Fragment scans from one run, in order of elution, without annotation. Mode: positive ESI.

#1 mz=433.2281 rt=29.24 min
mass/charge: 105.0664,260.1105,261.1093,295.2326,304.0979,328.1947,341.2080,342.2120,343.2196,355.2174,357.2235,371.2509,373.2708,391.2310,415.2638,417.1979,431.2178,433.2299
Abundance: 2,20,3,2,2,2,4,2,8,4,4,2,7,3,3,5,8,100

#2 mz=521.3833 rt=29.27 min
mass/charge: 101.0675,105.0644,117.0922,133.0840,270.0612,285.2782,288.0824,308.2264,309.1930,327.1959,347.2280,353.1958,385.1725,415.2639,447.3058,505.2768,519.3225,519.4684
Abundance: 26,17,20,48,31,25,100,18,40,28,19,20,21,16,25,22,44,44

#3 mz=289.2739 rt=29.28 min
mass/charge: 95.0782,104.0590,105.0691,107.0732,107.9181,109.0940,111.0723,113.0304,123.1150,124.1364,130.0633,135.1088,175.1542,258.1138,269.2274,271.2324,276.8668,287.2669
Abundance: 52,16,56,100,8,46,12,17,53,61,54,48,45,43,36,38,9,38

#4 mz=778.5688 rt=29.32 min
mass/charge: 109.0960,121.0612,261.2172,291.2432,333.2266,335.2558,336.2566,377.2620,423.3195,443.2511,569.4019,570.4139,571.3990,628.4384,761.5452,762.5389,763.5461,778.5698
Abundance: 3,6,5,6,4,6,5,4,3,5,16,11,4,5,14,7,5,100

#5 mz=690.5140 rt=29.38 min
mass/charge: 105.0790,133.0786,261.2223,335.2549,337.2036,355.2044,356.2042,357.1400,481.3485,510.4123,511.4382,539.3959,551.4923,673.4987,674.4936,675.4957,688.5117,690.5118
Abundance: 10,12,9,11,9,23,10,10,35,13,8,21,14,26,20,8,20,100

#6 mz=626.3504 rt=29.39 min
mass/charge: 253.1497,270.0320,321.1873,337.2043,349.2466,357.1403,399.0472,409.3171,411.3494,443.2516,451.2337,465.2878,469.3521,523.2871,524.2987,608.3514,624.3762,624.5503
Abundance: 18,7,8,9,10,18,12,8,12,7,7,7,7,100,23,10,9,22

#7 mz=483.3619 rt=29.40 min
mass/charge: 107.0876,121.0676,267.1604,279.1634,283.1744,284.2337,291.2354,295.0580,300.2804,308.1909,313.2821,349.3336,429.3285,439.7751,480.5453,480.6968,481.3183,481.5555
Abundance: 5,7,5,6,8,6,14,6,7,6,6,5,6,7,86,6,26,100

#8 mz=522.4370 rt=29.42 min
mass/charge: 130.1553,145.1243,270.0708,271.0654,288.0872,289.2311,298.3466,300.0912,330.1312,344.0709,369.1733,399.2514,404.1348,477.2668,507.3049,509.3852,520.1871,520.4755
Abundance: 16,61,73,13,100,10,14,10,23,11,12,10,15,13,12,15,58,49

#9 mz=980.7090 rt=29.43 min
mass/charge: 130.1285,266.2010,334.2718,347.2381,388.1378,391.0240,397.2646,399.2728,425.2414,428.2981,440.2705,462.8543,491.1677,505.1104,530.2987,588.0097,596.3377,980.7060
Abundance: 25,24,24,24,23,24,22,25,28,26,23,22,24,25,25,23,24,100

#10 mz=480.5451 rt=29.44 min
mass/charge: 130.0625,131.0832,272.1923,283.1674,322.2105,345.1753,350.2634,369.1923,371.2112,385.2321,420.2892,429.3318,461.3015,462.3195,465.3657,478.3251,478.4346,480.5458
Abundance: 1,2,2,1,1,1,2,1,1,3,1,1,2,1,1,2,8,100

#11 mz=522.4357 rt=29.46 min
mass/charge: 130.1586,145.1220,146.1256,270.0691,270.3181,288.0878,289.0871,289.2483,301.0872,303.1482,330.1332,344.0697,395.2301,404.1520,505.3919,520.1765,520.3675,520.4944
Abundance: 7,100,13,25,5,24,8,11,6,7,7,7,6,7,9,30,8,13

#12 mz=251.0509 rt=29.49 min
mass/charge: 94.0555,95.0644,105.0252,115.0469,129.0148,129.0818,129.8878,152.0669,153.0824,167.8415,190.9048,251.0540
Abundance: 17,7,16,25,12,21,10,26,20,11,5,100

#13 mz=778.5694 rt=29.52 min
mass/charge: 121.0634,291.2313,299.1873,300.1842,335.2545,357.2292,423.3136,443.2585,444.2679,569.4004,570.4092,571.4050,627.4463,628.4431,761.5456,762.5450,763.5629,778.5671
Abundance: 3,7,2,2,5,2,2,4,2,18,10,2,3,3,12,7,3,100

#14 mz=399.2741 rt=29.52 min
mass/charge: 105.0716,277.2190,295.2306,299.1608,345.2018,353.2003,354.2113,355.1975,356.2202,357.1457,369.2280,370.2295,371.2053,384.2521,385.2402,386.2411,397.2641,399.2789
Abundance: 6,17,8,5,5,49,30,17,7,19,49,24,30,47,14,6,8,100

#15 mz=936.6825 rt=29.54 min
mass/charge: 133.0859,244.2674,303.1248,386.1630,386.8291,389.2095,413.1752,423.3186,488.3228,496.3562,500.2399,507.3360,547.3798,598.2886,613.3405,669.4528,733.8337,795.3575
Abundance: 88,73,81,83,90,92,81,73,73,79,77,83,75,75,75,77,90,100

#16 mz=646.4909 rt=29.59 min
mass/charge: 121.0610,269.1769,291.2306,293.1670,307.2682,311.1870,331.2629,345.2693,349.2842,355.2067,437.3345,438.3215,495.3555,629.4514,630.4642,644.3649,644.4971,646.4835
Abundance: 13,11,29,12,21,35,17,12,16,35,16,12,42,47,34,16,13,100

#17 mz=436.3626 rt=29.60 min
mass/charge: 89.0551,95.0817,179.1007,242.1164,249.1404,251.0421,295.2186,305.2589,308.2499,310.2426,375.1500,377.3044,394.2404,397.2393,417.1073,417.2761,419.3218,434.3787
Abundance: 41,37,39,40,38,69,42,58,43,37,39,45,48,44,38,42,88,100

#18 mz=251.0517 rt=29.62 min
mass/charge: 93.0497,95.0467,113.0167,126.0784,130.0751,146.0488,151.9806,152.0706,168.1433
Abundance: 52,100,33,36,43,41,6,57,12

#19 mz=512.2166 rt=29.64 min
mass/charge: 101.0587,106.0606,118.0599,132.0786,174.1297,289.1523,301.1751,315.1863,316.1887,321.1588,322.1638,330.2066,331.2149,332.2202,345.2342,346.2419,510.2063,510.5091
Abundance: 6,6,7,9,10,8,7,53,18,8,6,12,100,17,71,17,9,33

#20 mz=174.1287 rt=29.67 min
mass/charge: 91.0518,102.0449,102.9693,103.0466,104.0581,105.0710,106.0603,107.0507,113.0301,115.0503,116.0556,117.0631,130.0550,132.0758,133.0751,139.9192,143.0840,144.0784
Abundance: 39,29,18,37,36,45,36,44,37,37,50,100,16,91,29,22,33,33

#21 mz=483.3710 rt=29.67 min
mass/charge: 105.0592,283.1783,291.2302,301.1880,303.1926,335.3109,339.1747,361.2143,385.3816,387.2214,409.3359,419.2475,425.2264,437.2560,480.5475,481.3057,481.4632,481.5421
Abundance: 11,35,20,14,11,12,17,20,13,15,14,14,12,12,100,92,67,54

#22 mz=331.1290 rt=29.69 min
mass/charge: 95.0852,115.0520,117.0555,132.0712,183.0941,266.1781,267.1801,283.1326,294.2040,298.1540,312.2408,313.2730,315.2786,316.1017,317.1049,318.0926,329.2236,331.1290
Abundance: 2,1,1,1,1,1,1,1,1,2,1,1,1,7,2,1,2,100

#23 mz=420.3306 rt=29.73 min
mass/charge: 101.0564,171.1390,341.1998,342.2004,355.2169,356.2161,371.2469,372.2516,373.2518
Abundance: 6,21,17,6,6,6,100,30,5

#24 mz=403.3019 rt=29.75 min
mass/charge: 118.0605,171.1379,275.1017,277.2114,340.2130,347.1864,349.1724,355.2100,356.2151,357.2230,363.2338,369.2488,371.2276,385.2564,386.2499,387.2684,388.2442,401.2536
Abundance: 14,19,16,14,16,50,16,40,31,23,23,18,26,17,21,100,40,35

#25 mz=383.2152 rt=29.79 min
mass/charge: 106.0654,116.0520,117.0548,118.0593,172.1184,251.0316,335.2319,339.1777,341.2086,349.2256,363.2397,364.2233,367.2559,371.2514,383.2177
Abundance: 2,86,7,5,21,2,2,2,2,2,8,3,2,2,100

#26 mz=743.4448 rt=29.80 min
mass/charge: 116.0518,172.1158,383.2168,384.2180,385.2131,424.2426
Abundance: 20,2,100,27,11,3

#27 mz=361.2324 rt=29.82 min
mass/charge: 116.0518,117.0536,118.0502,156.1390,172.1171,173.1175,273.1211,275.1187,288.1393,289.1331,303.1500,305.1645,306.1681,361.2281
Abundance: 100,7,2,17,24,3,2,4,2,2,3,23,4,41

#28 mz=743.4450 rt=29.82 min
mass/charge: 116.0518,172.1159,383.2162,384.2177,385.2139,424.2391
Abundance: 20,2,100,23,11,3

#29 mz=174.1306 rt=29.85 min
mass/charge: 89.0309,90.0391,91.0496,103.0562,104.0544,106.0618,115.0560,116.0594,117.0593,118.0808,127.0410,129.0665,130.0647,131.0701,132.0844,143.0799,144.0901,157.0801
Abundance: 26,16,77,65,14,46,100,29,41,15,18,16,70,14,49,25,32,19

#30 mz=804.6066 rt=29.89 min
mass/charge: 285.2751,286.2900,347.2619,353.3373,400.1963,413.2200,415.1906,417.2390,423.2896,447.1905,462.3058,538.4785,601.2466,617.5463,618.5654,787.5531,788.5630,804.5975
Abundance: 12,6,6,6,6,9,12,8,14,12,6,10,7,53,16,19,32,100

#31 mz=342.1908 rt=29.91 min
mass/charge: 93.0533,116.0516,117.0524,118.0619,119.0817,128.1480,130.0687,132.0823,137.0930,172.1157,204.0893,206.0823,259.0396,282.2799,306.2375,340.2894,340.3803,342.1905
Abundance: 2,6,1,1,1,1,1,2,1,3,3,1,3,1,1,1,2,100

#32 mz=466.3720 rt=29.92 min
mass/charge: 130.1555,134.0905,283.1669,301.2685,316.1945,329.1871,340.3009,361.1658,384.2148,407.3344,417.2578,419.2346,423.1631,433.3748,449.3282,450.3990,451.3473,464.4189
Abundance: 25,16,45,29,15,13,15,15,13,42,40,16,16,13,16,14,19,100

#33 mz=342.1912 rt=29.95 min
mass/charge: 93.0549,107.0818,109.1027,114.0397,116.0508,117.0527,119.0876,128.1401,130.0675,132.0898,172.1174,204.0971,246.1005,259.0352,282.2636,325.2395,340.2845,342.1919
Abundance: 1,1,1,1,8,1,1,2,1,1,3,1,1,2,1,1,1,100

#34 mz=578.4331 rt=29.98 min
mass/charge: 115.0774,117.0919,134.0960,291.2131,296.1144,335.2623,336.2749,350.2556,357.1820,376.1913,407.2963,415.2413,425.3094,465.3341,478.1373,484.3392,576.4138,576.5408
Abundance: 26,95,23,100,23,28,26,28,28,25,27,28,28,81,56,23,29,51

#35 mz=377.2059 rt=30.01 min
mass/charge: 116.0523,117.0544,143.0653,157.0934,158.0957,159.1036,172.1034,260.1404,299.2305,304.1846,332.1996,337.2361,341.2621,346.2164,359.2427,360.2141,361.1852,375.2666
Abundance: 52,16,17,18,55,17,16,15,19,16,17,16,17,21,24,19,15,100

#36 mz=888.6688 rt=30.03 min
mass/charge: 121.1039,299.2607,369.9539,411.2231,445.8293,453.1906,464.0238,477.3447,501.3544,557.3640,559.4411,577.5113,602.2402,619.4866,655.0909,708.4774,751.4793,760.5463
Abundance: 70,68,75,85,90,87,72,63,73,83,75,67,65,100,77,68,77,72

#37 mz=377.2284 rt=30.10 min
mass/charge: 100.0716,156.1386,157.1429,158.0960,280.1992,299.2409,335.2319,361.2747,375.2567,377.2321
Abundance: 21,100,13,3,2,2,3,3,12,14

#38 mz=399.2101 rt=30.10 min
mass/charge: 357.1430,397.2829,399.2104
Abundance: 1,2,100

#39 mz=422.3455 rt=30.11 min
mass/charge: 87.0386,107.0813,117.0808,156.1376,275.1535,355.2144,363.3106,373.2594,377.2306,388.2774,389.2836,390.2295,402.2576,403.2686,404.2790,405.3178,408.2360,420.3213
Abundance: 28,24,17,100,23,21,51,14,83,26,18,16,23,48,27,42,20,91

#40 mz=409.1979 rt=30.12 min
mass/charge: 95.0531,105.0653,107.0900,131.1096,152.0582,156.1348,251.0453,252.0487,255.1487,276.1403,292.2214,315.2899,338.2184,355.2628,389.2754,391.3373,393.3118,407.3372
Abundance: 27,12,14,10,12,19,100,18,18,13,14,13,11,11,14,22,13,14

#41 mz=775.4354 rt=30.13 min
mass/charge: 399.2093,400.2140,401.2080
Abundance: 100,26,15

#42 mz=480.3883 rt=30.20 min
mass/charge: 87.0393,101.0707,281.1577,283.1693,315.2756,351.2289,362.2667,421.3528,426.2187,439.1811,441.2606,447.3430,461.2668,463.3416,464.3661,465.3702,478.2805,478.4376
Abundance: 28,14,34,77,23,15,14,20,16,22,35,14,14,19,31,22,29,100

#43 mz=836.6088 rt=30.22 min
mass/charge: 140.9874,301.2509,357.7672,371.2898,399.2158,408.3121,457.3471,570.4594,571.4092,575.3841,620.4008,627.4481,685.4953,698.1693,807.5162,819.5692,820.5844,836.6039
Abundance: 9,9,9,15,13,13,12,10,10,10,15,13,9,9,11,11,13,100

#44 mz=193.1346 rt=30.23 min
mass/charge: 91.0490,100.0691,109.0743,115.0742,119.0462,120.0539,128.0589,144.1173
Abundance: 23,22,24,19,100,15,16,23

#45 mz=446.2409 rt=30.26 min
mass/charge: 259.1451,353.1701,354.1837,366.1609,368.1770,369.1921,370.1994,380.1717,381.1858,383.2083,384.2034,400.2264,414.2115,416.2097,430.2476,431.2170,432.2294,446.2443
Abundance: 14,7,9,3,4,18,6,4,6,7,10,3,4,15,3,5,9,100

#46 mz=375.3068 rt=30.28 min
mass/charge: 87.0359,105.0558,106.0710,107.0787,116.0506,119.0838,145.0860,276.1697,278.1930,287.1350,299.2032,313.2468,319.1774,319.2839,333.1829,341.2802,358.2099,373.2552
Abundance: 10,8,9,9,12,15,7,10,11,10,8,9,10,12,9,18,8,100

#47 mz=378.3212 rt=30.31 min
mass/charge: 87.0401,91.0523,109.1008,116.0446,156.1340,275.1230,307.1659,311.0894,319.2797,320.1805,321.2036,337.2232,344.1886,359.2368,361.3169,362.2814,363.2943,376.2889
Abundance: 100,8,6,10,7,7,7,7,25,8,8,11,6,7,12,10,16,44

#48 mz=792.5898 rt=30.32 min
mass/charge: 121.0605,291.2261,305.2382,349.2602,409.3445,423.3152,467.3307,525.3828,526.3752,583.4065,584.4362,603.5377,604.5416,605.5404,775.5492,776.5463,777.5605,792.5831
Abundance: 5,6,5,4,4,10,5,15,11,5,5,24,22,12,9,8,8,100

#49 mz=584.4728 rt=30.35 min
mass/charge: 117.0851,283.1740,285.2795,286.2820,309.1922,328.2430,329.3020,330.3059,371.2290,404.2954,479.4048,523.4166,567.4434,568.4494,569.4491,582.3166,582.5291,584.4803
Abundance: 3,7,14,5,7,3,19,4,48,6,4,5,100,36,9,4,7,52

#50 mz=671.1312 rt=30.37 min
mass/charge: 89.0528,255.2271,311.1783,338.2368,339.2454,340.2569,357.1337,357.3302,365.2609,373.1508,423.3074,459.2735,540.4484,653.5018,654.5186,655.5248,668.6292,669.4323
Abundance: 37,34,40,100,58,40,36,36,43,33,36,57,35,45,38,51,95,74

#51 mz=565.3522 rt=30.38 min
mass/charge: 101.0562,132.0855,174.1315,255.0203,298.3352,318.1515,357.1410,358.1630,386.2482,389.2567,425.3306,427.2550,441.2119,449.2320,516.3115,548.3361,563.3885,565.3590
Abundance: 6,5,6,4,5,4,5,4,7,5,4,6,3,4,5,3,100,27

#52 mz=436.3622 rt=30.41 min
mass/charge: 87.0388,97.0944,99.1191,271.2565,337.2567,348.2245,355.2214,377.3269,378.3299,385.2997,387.2489,402.2593,403.2810,404.2684,419.3404,420.3275,421.3376,434.3676
Abundance: 79,17,14,14,14,12,12,100,11,12,24,15,39,16,68,27,13,34

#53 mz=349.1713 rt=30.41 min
mass/charge: 104.0489,118.0646,136.0182,148.0225,176.0542,293.1138,303.0997,304.1017,305.1034,317.1076,318.1146,319.1217,331.1241,333.1440,334.1468,347.1674,347.3629,349.1745
Abundance: 1,1,4,6,2,2,3,4,1,2,2,7,3,6,3,2,1,100

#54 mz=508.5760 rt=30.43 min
mass/charge: 95.0803,116.0548,256.2991,261.1178,270.3101,284.3301,298.3409,299.3538,300.1467,318.1544,319.1537,320.1524,321.2361,369.2905,433.1937,506.3504,506.4614,508.5778
Abundance: 1,2,1,1,1,2,3,1,5,29,7,3,5,1,2,3,4,100

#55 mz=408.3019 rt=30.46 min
mass/charge: 108.0765,116.0518,131.0832,199.1235,251.0419,252.0459,279.1468,281.2033,282.2061,286.1823,309.1996,310.1981,355.3026,363.2735,366.2701,388.2544,406.3295,408.3051
Abundance: 2,7,2,2,2,3,3,28,4,2,11,5,2,2,2,1,8,100

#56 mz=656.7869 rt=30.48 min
mass/charge: 95.0825,101.0528,117.0901,270.0272,274.1645,305.2524,326.2369,357.3419,371.2206,403.2725,429.2875,459.2868,529.3204,613.4072,639.4818,641.4799,653.4525,654.4762
Abundance: 44,43,47,50,54,39,36,40,49,49,39,100,39,38,58,54,52,63

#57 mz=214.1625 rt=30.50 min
mass/charge: 91.0551,102.0498,103.0499,107.0778,115.0492,117.0528,128.0630,130.0635,131.0627,142.0684,143.0738,154.0518,155.0617,157.0891,168.0742,184.1242,191.9197,214.1658
Abundance: 45,33,52,32,99,100,37,78,46,38,71,20,45,26,44,36,17,67

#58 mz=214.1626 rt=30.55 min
mass/charge: 90.0434,91.0556,103.0496,104.0544,115.0523,116.0606,117.0546,118.0627,119.0648,128.0553,130.0673,131.1027,154.0759,156.0867,158.1075,171.1038,172.1158,182.1009
Abundance: 15,21,27,22,100,34,72,42,36,62,62,25,20,44,19,17,32,21

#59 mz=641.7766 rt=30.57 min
mass/charge: 265.1661,283.2565,309.1871,311.1955,327.2087,347.2074,352.2541,355.2132,357.3326,369.2130,377.2050,397.2477,451.2409,452.2539,495.3768,623.5121,629.4599,639.4305
Abundance: 34,48,18,34,18,44,22,25,26,18,18,18,100,23,22,21,25,27

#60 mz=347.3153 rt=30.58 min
mass/charge: 102.1227,106.0659,107.0700,118.0630,130.0721,131.0652,132.0863,174.1233,219.1083,277.1713,303.2033,304.1765,311.2317,328.2501,330.2046,331.2022,333.1372,345.2255
Abundance: 15,61,21,48,17,16,17,15,17,15,16,15,18,15,15,31,24,100

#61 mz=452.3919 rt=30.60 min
mass/charge: 117.0884,133.0853,285.2747,286.2797,329.2969,391.3416,435.3666,436.3713,437.3655,450.4047
Abundance: 3,20,17,2,3,3,100,27,4,7

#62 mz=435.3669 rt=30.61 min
mass/charge: 87.0402,91.0518,107.0842,109.1013,131.0807,133.0839,278.2115,312.2271,313.2282,315.2972,331.2147,366.3246,377.3163,389.2805,399.3268,419.3241,433.2542,433.3638
Abundance: 48,59,47,39,37,42,65,68,52,47,99,52,56,34,41,53,100,89

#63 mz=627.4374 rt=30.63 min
mass/charge: 113.0550,133.0851,265.1672,277.2013,309.1882,311.2033,313.3100,341.7700,353.2152,357.3323,411.3637,415.2505,429.3679,441.2827,447.3932,469.3564,483.3667,625.3815
Abundance: 44,74,45,33,67,37,100,38,71,58,67,95,55,47,31,39,49,43

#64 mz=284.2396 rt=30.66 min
mass/charge: 115.0514,116.0610,117.0628,128.0538,129.0557,142.0642,143.0717,144.0773,155.0735,156.0795,170.1028,284.2379
Abundance: 2,2,1,1,1,1,13,4,1,4,1,100

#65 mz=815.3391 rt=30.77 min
mass/charge: 116.0516,117.0551,172.1165,285.0254,287.0269,310.0425,439.1321,440.1328,441.1305,442.1340,443.1255
Abundance: 19,3,2,2,2,2,100,40,100,17,4

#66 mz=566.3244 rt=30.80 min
mass/charge: 106.0626,116.0455,118.0632,132.0797,145.0863,174.1298,331.2132,345.1460,375.1829,377.1935,378.1799,379.1821,393.1991,425.3250,563.3890,564.3918,564.6121,566.3278
Abundance: 11,11,43,77,18,100,21,12,11,20,39,14,16,10,50,25,26,19

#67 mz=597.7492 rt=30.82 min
mass/charge: 133.0824,265.1613,283.2532,309.1895,311.2117,313.3070,327.1906,354.2108,355.2224,357.3341,358.3364,376.2155,377.2128,378.2268,397.2428,415.2475,591.3326,595.3809
Abundance: 100,43,25,38,23,56,50,23,34,63,26,29,37,27,39,48,24,51

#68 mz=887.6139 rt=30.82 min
mass/charge: 109.0975,117.0861,133.0828,216.2654,327.1970,333.1901,355.2219,377.1946,392.0764,416.2809,417.3103,439.6758,474.3106,542.5889,544.3292,765.7933,881.5903,882.5921
Abundance: 24,30,53,26,27,33,26,27,27,43,29,26,35,25,29,100,25,30

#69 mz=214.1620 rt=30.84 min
mass/charge: 91.0539,103.0489,104.0542,115.0546,116.0598,117.0583,118.0597,128.0584,130.0610,142.0662,144.0890,146.0949,154.0600,156.0847,158.0911,168.0778,169.0881,184.1229
Abundance: 68,47,21,100,57,65,19,31,99,36,19,20,18,23,21,47,31,28

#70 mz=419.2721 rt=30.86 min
mass/charge: 158.0978,214.1572,295.2307,333.1880,355.1835,356.1886,370.2039,371.2178,373.2423,385.2370,386.2391,387.2334,388.2315,401.2559,402.2374,403.2591,417.2555,419.2716
Abundance: 5,5,5,8,6,5,6,25,5,6,6,100,33,22,22,22,19,21

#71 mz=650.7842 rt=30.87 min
mass/charge: 109.0980,117.0944,133.0840,283.2618,307.2597,309.1729,309.2818,327.2105,339.3227,365.2355,371.2145,383.3491,388.2472,397.2476,402.2564,417.2260,443.2924,648.3873
Abundance: 79,56,95,61,74,97,100,82,66,56,59,75,66,63,62,56,55,68

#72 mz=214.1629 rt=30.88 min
mass/charge: 91.0498,103.0527,115.0495,117.0592,118.0654,119.0662,128.0473,129.0630,130.0616,143.0668,144.0806,145.0831,156.0746,157.0901,158.1001,159.1034,171.1064,199.1426
Abundance: 44,28,50,100,46,17,17,35,32,20,28,16,28,15,16,31,16,17

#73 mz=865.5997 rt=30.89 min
mass/charge: 89.0585,117.0915,313.3177,341.7777,342.7814,357.7714,363.1711,363.7917,370.2258,387.2721,397.2351,399.2633,407.8128,419.2185,464.2435,604.8638,705.5341,766.4653
Abundance: 62,59,65,65,71,60,70,67,74,100,70,60,57,60,74,62,62,61

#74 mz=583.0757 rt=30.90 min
mass/charge: 117.0921,133.0843,265.1689,283.1793,309.1924,313.3083,353.2221,357.3259,369.2114,370.1925,371.2155,375.1892,379.1364,381.2280,399.2287,415.2398,567.2040,567.4291
Abundance: 43,52,33,36,33,42,26,28,40,29,100,25,30,27,51,28,43,26

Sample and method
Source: Bacteria (unidentified marine isolate)
Acquired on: micrOTOF-Q II
Insecticidal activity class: C
Material: bacterial culture extract
Medium: A1 liquid medium
Method: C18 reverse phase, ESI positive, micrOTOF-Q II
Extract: ethyl acetate
Study: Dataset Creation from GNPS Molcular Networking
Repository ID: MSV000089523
